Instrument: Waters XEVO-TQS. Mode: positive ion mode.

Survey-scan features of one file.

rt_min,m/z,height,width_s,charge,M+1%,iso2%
2.18,217.053,6.6e6,44,-,-,-
2.18,287.715,6.6e6,54,-,-,-
2.18,457.009,6.5e6,22,-,-,-
2.18,226.334,6.5e6,38,-,-,-
2.18,242.911,6.4e6,16,-,-,-
2.18,288.931,6.3e6,32,-,-,-
2.18,139.159,6.3e6,57,-,-,-
2.18,302.052,6.1e6,54,-,-,-
2.18,289.891,6.0e6,35,-,-,-
2.18,375.146,6.0e6,60,-,-,-
2.18,290.147,5.9e6,54,-,-,-
2.18,279.842,5.8e6,41,-,-,-
2.18,306.981,5.8e6,16,-,-,-
2.18,416.813,5.8e6,28,-,-,-
2.18,287.587,5.7e6,13,-,-,-
2.18,414.893,5.7e6,41,-,-,-
2.18,384.811,5.6e6,51,-,-,-
2.18,434.735,5.6e6,54,-,-,-
2.18,416.749,5.4e6,35,-,-,-
2.18,184.795,5.4e6,54,-,-,-
2.18,246.944,5.4e6,63,-,-,-
2.18,385.067,5.4e6,54,-,-,-
2.18,436.975,5.3e6,32,-,-,-
2.18,358.505,5.1e6,25,-,-,-
2.18,303.588,4.9e6,22,-,-,-
2.18,350.824,4.8e6,41,-,-,-
2.18,277.026,4.8e6,19,-,-,-
2.18,351.976,4.7e6,38,-,-,-
2.23,289.955,7.9e6,54,-,-,-
2.23,280.802,7.6e6,38,-,-,-
2.23,374.762,7.6e6,41,-,-,-
2.23,288.867,7.5e6,28,-,-,-
2.23,286.755,7.4e6,32,-,-,-
2.23,140.311,7.4e6,54,-,-,-
2.23,304.612,7.3e6,22,-,-,-
2.23,331.110,7.2e6,41,-,-,-
2.23,138.839,7.2e6,57,-,-,-
2.23,198.940,7.0e6,70,-,-,-
2.23,375.082,6.9e6,66,-,-,-
2.23,247.008,6.9e6,63,-,-,-
